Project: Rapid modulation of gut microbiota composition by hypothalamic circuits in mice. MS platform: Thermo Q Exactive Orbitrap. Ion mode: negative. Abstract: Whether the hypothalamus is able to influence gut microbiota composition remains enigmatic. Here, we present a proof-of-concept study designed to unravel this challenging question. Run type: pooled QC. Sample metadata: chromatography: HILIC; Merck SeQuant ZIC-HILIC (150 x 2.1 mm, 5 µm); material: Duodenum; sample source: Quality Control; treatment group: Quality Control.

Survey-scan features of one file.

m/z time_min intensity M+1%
302.0451 5.14 1.1e5 -
278.9692 5.14 9.8e4 -
126.0321 5.14 9.3e4 -
241.0582 5.14 8.1e4 -
298.0615 5.14 7.5e4 -
714.5097 5.14 7.3e4 -
126.9542 5.14 4.1e4 -
90.9817 5.20 1.4e5 -
151.0172 5.20 1.3e5 -
158.0469 5.20 1.2e5 -
182.9244 5.20 6.5e4 -
151.0400 5.20 6.3e4 -
437.2669 5.20 5.3e4 -
228.9852 5.25 1.7e5 -
91.0283 5.25 1.3e5 -
255.2324 5.25 1.1e5 -
155.0473 5.25 9.1e4 -
555.3198 5.25 6.3e4 -
327.2330 5.25 3.8e4 -
158.9919 5.25 2.9e4 -
68.9957 5.31 8.9e5 -
71.0139 5.31 1.4e5 -
236.0528 5.31 1.0e5 -
183.0051 5.31 9.6e4 -
163.0621 5.36 3.7e5 -
111.0100 5.36 1.7e5 -
183.0007 5.36 1.4e5 -
85.0299 5.36 1.4e5 -
229.0097 5.36 9.1e4 -
106.0058 5.36 5.7e4 -
391.1545 5.36 4.0e4 -
137.0003 5.36 3.4e4 -
229.0883 5.36 3.3e4 -
178.0520 5.36 3.2e4 -
132.8690 5.42 6.0e5 -
134.8662 5.42 3.7e5 -
136.8642 5.42 1.6e5 -
239.9974 5.42 8.5e4 -
447.1343 5.42 7.3e4 -
138.8613 5.42 2.7e4 -
181.0375 5.42 2.6e4 -
145.0152 5.47 8.0e5 -
514.2217 5.47 8.0e4 -
185.0574 5.47 5.6e4 -
401.1563 5.47 5.4e4 -
68.9958 5.53 8.1e5 -
90.9808 5.53 1.6e5 -
767.5449 5.53 3.9e4 -
138.9718 5.53 2.9e4 -
144.0676 5.58 4.7e4 -
230.9979 5.64 3.9e5 12
245.0778 5.64 6.1e4 -
180.0345 5.69 4.4e4 -
145.0629 5.69 3.6e4 -
187.0985 5.69 3.2e4 -
71.7951 5.69 3.2e4 -
277.9975 5.69 3.1e4 -
168.9821 5.75 2.1e5 -
204.0340 5.75 3.9e4 -
82.3787 5.75 2.1e4 -
473.1457 5.80 4.1e5 -
408.0900 5.80 1.5e5 -
707.3170 5.80 4.7e4 -
128.5744 5.91 7.3e5 -
515.3191 5.91 3.2e5 -
128.8251 5.91 1.9e5 -
556.3321 5.96 2.2e5 -
547.2937 5.96 1.2e5 -
128.0705 6.07 4.1e5 -
229.0035 6.13 2.7e5 -
144.9245 6.13 1.4e5 -
336.1123 6.13 7.5e4 -
699.4988 6.13 5.0e4 -
94.0053 6.13 4.9e4 -
182.9234 6.13 4.6e4 -
151.9996 6.13 3.2e4 -
226.9968 6.18 9.3e5 -
115.0049 6.18 8.5e5 -
135.9721 6.18 6.8e5 -
68.9958 6.18 6.1e5 -
254.0149 6.18 4.9e5 -
175.0256 6.18 4.7e5 -
528.2628 6.18 3.8e5 -
173.0575 6.18 3.0e5 -
182.9828 6.18 2.4e5 -
71.0139 6.18 1.9e5 -
66.0097 6.18 1.9e5 -
147.0308 6.18 1.6e5 -
228.9824 6.18 1.2e5 -
169.0516 6.18 6.7e4 -
121.0307 6.18 4.0e4 -
237.0075 6.18 3.9e4 -
73.9707 6.18 2.5e4 -
247.0935 6.24 8.6e5 -
762.3884 6.24 8.1e5 42
555.2737 6.24 7.7e5 30
199.0385 6.24 7.1e5 -
132.8690 6.24 6.3e5 -
718.3604 6.24 5.2e5 -
706.3132 6.24 3.3e5 39
134.8663 6.24 3.1e5 -
208.0290 6.24 2.6e5 -
337.0388 6.24 1.6e5 -
229.0063 6.24 1.3e5 -
136.8641 6.24 1.3e5 -
133.0209 6.24 1.2e5 -
183.0002 6.24 8.5e4 -
138.0208 6.24 4.1e4 -
148.0250 6.24 3.8e4 -
118.0172 6.24 3.2e4 -
139.0049 6.24 2.9e4 -
742.5395 6.29 1.1e5 -
740.5224 6.29 8.2e4 -
525.2691 6.29 7.6e4 -
162.9834 6.29 5.6e4 -
96.0099 6.29 5.5e4 -
313.2381 6.29 5.2e4 -
690.3167 6.29 3.8e4 -
137.0255 6.29 2.1e4 -
509.2879 6.35 1.3e5 -
187.0985 6.35 3.7e4 -
507.2729 6.40 3.8e5 22
91.9907 6.40 1.7e5 -
778.5774 6.40 3.7e4 -
100.9345 6.40 2.5e4 -
774.5474 6.46 3.3e5 54
539.1220 6.46 2.9e5 24
772.5323 6.46 8.2e4 -
239.0777 6.46 3.4e4 -
270.7440 6.46 2.7e4 -
528.2986 6.51 5.6e5 36
746.5139 6.51 4.5e5 39
750.5475 6.51 2.2e5 56
748.5306 6.51 1.4e5 64
704.2986 6.51 1.3e5 39
511.3033 6.51 7.5e4 -
140.9874 6.51 5.9e4 -
327.2330 6.51 4.1e4 -
145.0630 6.51 3.2e4 -
483.2727 6.57 7.1e5 26
722.5149 6.57 2.6e5 45
788.5267 6.57 8.4e4 -
91.0209 6.57 4.1e4 -
192.0344 6.57 4.0e4 -
189.0048 6.62 4.3e5 -
762.5103 6.62 4.0e5 -
790.5418 6.62 3.6e5 44
508.2215 6.62 3.4e5 -
764.5264 6.62 3.4e5 51
168.9821 6.62 1.6e5 -
91.0289 6.62 7.0e4 -
738.5090 6.68 7.2e5 47
151.0271 6.68 4.9e5 -
885.5525 6.68 1.7e5 -
752.5612 6.68 7.7e4 -
740.5241 6.73 6.9e5 -
325.2387 6.73 4.4e4 -
91.0142 6.73 3.9e4 -
714.5095 6.79 9.4e5 -
857.5221 6.79 1.6e5 37
467.3027 6.79 4.4e4 -
139.0081 6.84 5.3e5 -
80.9655 6.84 4.5e5 -
117.0570 6.84 5.7e4 -
861.5523 6.90 5.1e5 42
859.5356 6.90 1.5e5 -
833.5199 6.95 8.2e5 -
433.2359 6.95 1.0e5 -
128.8251 7.01 5.3e5 -
498.2495 7.01 1.6e5 -
271.1273 7.01 1.5e5 -
79.9558 7.01 9.3e4 -
79.9530 7.01 6.2e4 -
90.9918 7.01 5.9e4 -
496.2706 7.06 2.4e5 -
723.9818 7.06 2.4e5 -
79.9551 7.06 7.1e4 -
248.0801 7.11 4.9e5 -
112.9891 7.17 9.0e5 -
91.0017 7.17 8.3e5 -
68.9957 7.17 7.2e5 -
305.0124 7.17 6.8e5 -
85.0300 7.17 6.4e5 -
281.0512 7.17 6.1e5 -
171.0786 7.17 1.7e5 -
83.0142 7.17 1.7e5 -
383.0474 7.17 1.6e5 -
409.2360 7.17 1.3e5 -
132.8690 7.22 8.5e5 -
208.9863 7.22 4.9e5 -
328.2242 7.22 3.9e5 -
66.0097 7.22 2.3e5 -
182.9973 7.22 2.1e5 -
124.9562 7.22 1.4e5 -
215.0026 7.22 1.0e5 -
137.0256 7.22 6.1e4 -
146.0470 7.28 9.2e5 -
128.9342 7.28 9.1e5 -
71.0139 7.28 8.6e5 -
119.0362 7.28 8.1e5 -
358.0449 7.28 8.0e5 -
221.0306 7.28 6.8e5 -
154.9997 7.28 6.2e5 -
147.0308 7.28 5.5e5 -
73.0296 7.28 5.4e5 -
172.0262 7.28 4.6e5 -
103.0047 7.28 4.2e5 -
130.0521 7.28 4.1e5 -
172.0989 7.28 3.8e5 -
834.5296 7.28 3.4e5 38
182.9827 7.28 3.3e5 -
279.2326 7.28 3.2e5 -
399.2753 7.28 3.2e5 -
205.0359 7.28 2.9e5 -
168.0147 7.28 2.9e5 -
116.0366 7.28 2.6e5 -
87.0094 7.28 2.5e5 -
541.2640 7.28 2.4e5 -
161.0102 7.28 2.1e5 -
83.0255 7.28 2.1e5 -
160.0625 7.28 2.0e5 -
116.0083 7.28 2.0e5 -
125.0005 7.28 2.0e5 -
145.0517 7.28 1.8e5 -
158.0832 7.28 1.8e5 -
154.0157 7.28 1.7e5 -
185.0231 7.28 1.6e5 -
218.9657 7.28 1.5e5 -
193.0361 7.28 1.4e5 -
144.0676 7.28 1.4e5 -
178.0519 7.28 1.4e5 -
325.2384 7.28 1.4e5 -
130.9312 7.28 1.3e5 -
187.0984 7.28 1.1e5 -
418.0270 7.28 1.1e5 -
281.2485 7.28 1.1e5 -
133.0517 7.28 9.7e4 -
84.0096 7.28 8.5e4 -
174.0417 7.28 8.1e4 -
173.0576 7.28 7.9e4 -
163.0623 7.28 7.6e4 -
148.0251 7.28 7.5e4 -
84.9913 7.28 7.3e4 -
313.2384 7.28 6.8e4 -
375.2753 7.28 6.5e4 -
304.2360 7.28 5.5e4 -
162.0240 7.28 4.9e4 -
183.0558 7.28 4.7e4 -
133.0569 7.28 4.4e4 -
191.0109 7.28 3.8e4 -
265.1472 7.28 3.6e4 -
126.9236 7.33 7.4e5 -
124.9255 7.33 6.4e5 -
222.7652 7.33 5.0e5 -
254.9333 7.33 4.9e5 -
187.0386 7.33 4.2e5 -
224.7633 7.33 3.4e5 -
430.0110 7.33 3.1e5 -
428.0134 7.33 2.9e5 -
241.9801 7.33 2.2e5 -
78.9169 7.33 2.2e5 -
811.5335 7.33 2.1e5 -
592.3634 7.33 2.0e5 -
220.7673 7.33 1.9e5 -
182.9809 7.33 1.8e5 -
162.9835 7.33 1.2e5 -
177.0413 7.33 1.0e5 -
134.0008 7.33 9.4e4 -
159.0673 7.33 7.2e4 -
116.9085 7.33 6.8e4 -
126.0321 7.33 6.7e4 -
780.4693 7.33 5.4e4 -
114.0208 7.33 4.9e4 -
311.1680 7.33 4.5e4 -
303.0500 7.38 7.8e5 -
330.0689 7.38 7.2e5 -
252.9353 7.38 4.5e5 -
305.0466 7.38 3.2e5 -
782.3672 7.38 3.0e5 -
277.1554 7.38 3.0e5 -
249.0073 7.38 2.0e5 -
80.9149 7.38 1.6e5 -
94.0054 7.38 7.8e4 -
132.9748 7.38 4.7e4 -
144.9246 7.38 4.6e4 -
786.5309 7.44 8.5e5 47
331.0341 7.44 4.7e5 -
80.9654 7.44 3.8e5 -
300.0089 7.44 3.1e5 -
152.9874 7.44 2.9e5 -
302.0067 7.44 2.8e5 -
425.2770 7.44 2.2e5 -
91.0118 7.44 8.0e4 -
125.0368 7.44 6.6e4 -
327.2331 7.44 6.6e4 -
117.0570 7.44 6.5e4 -
118.9053 7.44 6.5e4 -
90.9895 7.44 5.6e4 -
168.9820 7.44 5.2e4 -
182.9233 7.44 4.7e4 -
150.9926 7.44 4.3e4 -
140.0113 7.44 4.3e4 -
107.9950 7.44 3.8e4 -
229.0876 7.44 3.3e4 -
283.0782 7.49 8.9e5 -
503.1774 7.49 7.0e5 26
178.8162 7.49 5.6e5 -
135.9721 7.49 5.5e5 -
256.0593 7.49 3.5e5 -
166.9946 7.49 3.1e5 -
176.8182 7.49 3.0e5 -
210.9837 7.49 3.0e5 -
220.0830 7.49 2.8e5 -
180.8138 7.49 2.6e5 -
182.9978 7.49 2.1e5 -
184.9935 7.49 1.5e5 -
96.0099 7.49 1.3e5 -
137.0368 7.49 9.2e4 -
72.9932 7.49 8.0e4 -
131.0725 7.49 6.6e4 -
96.9611 7.49 6.4e4 -
165.0317 7.49 6.4e4 -
145.0629 7.49 6.4e4 -
156.0062 7.49 5.9e4 -
164.0477 7.49 5.7e4 -
194.1041 7.49 5.7e4 -
156.0316 7.49 4.8e4 -
128.0391 7.49 4.3e4 -
86.0001 7.55 7.6e5 -
277.0652 7.55 5.2e5 -
71.0139 7.55 5.0e5 -
207.9947 7.55 3.9e5 -
213.0079 7.55 2.8e5 -
133.0207 7.55 1.9e5 -
360.1961 7.55 1.8e5 -
197.0132 7.55 1.8e5 -
674.3245 7.55 1.3e5 -
178.9781 7.55 1.1e5 -
144.9929 7.55 9.8e4 -
139.0049 7.55 9.7e4 -
183.0052 7.55 9.5e4 -
124.0164 7.55 8.2e4 -
100.0049 7.55 6.6e4 -
126.0209 7.55 6.6e4 -
63.9926 7.55 4.8e4 -
221.0015 7.55 4.8e4 -
211.0287 7.55 3.6e4 -
225.0079 7.60 7.9e5 -
214.0575 7.60 2.5e5 -
303.2328 7.60 1.9e5 -
413.2770 7.60 1.7e5 -
229.0038 7.60 1.3e5 -
340.2242 7.60 1.3e5 -
113.0006 7.60 9.4e4 -
242.0520 7.60 8.0e4 -
377.2041 7.60 7.8e4 -
118.0060 7.60 7.5e4 -
182.0466 7.60 7.4e4 -
109.0419 7.60 6.6e4 -
82.9465 7.60 6.1e4 -
289.0677 7.60 5.6e4 -
723.4799 7.60 5.5e4 -
134.8663 7.66 7.1e5 -
595.2886 7.66 6.9e5 -
227.1407 7.66 6.1e5 -
498.2886 7.66 6.0e5 37
136.8644 7.66 3.8e5 -
92.9755 7.66 9.3e4 -
352.9243 7.66 9.0e4 -
215.0332 7.66 7.8e4 -
121.0056 7.66 6.8e4 -
136.0527 7.66 6.3e4 -
204.1247 7.71 5.7e5 -
138.0321 7.71 6.6e4 -
239.0774 7.77 2.8e5 -
295.6085 7.77 2.3e5 -
192.0344 7.77 1.9e5 -
138.8612 7.77 7.2e4 -
766.5420 7.77 5.2e4 -
423.2754 7.77 4.5e4 -
174.0177 7.82 7.8e5 -
599.3201 7.82 6.3e5 -
690.3184 7.82 5.7e5 -
302.9679 7.82 5.6e5 -
367.0521 7.82 5.4e5 -
87.0093 7.82 5.1e5 -
304.9648 7.82 3.9e5 -
113.0257 7.82 3.6e5 -
91.0282 7.82 2.6e5 -
254.9508 7.82 2.3e5 -
91.9908 7.82 1.8e5 -
276.0357 7.82 1.7e5 -
336.9288 7.82 1.7e5 -
338.9263 7.82 1.5e5 -
597.3038 7.82 1.5e5 -
467.2993 7.82 1.1e5 -
144.0030 7.82 1.0e5 -
166.0157 7.82 9.5e4 -
327.2332 7.82 6.3e4 -
243.0621 7.87 9.1e5 -
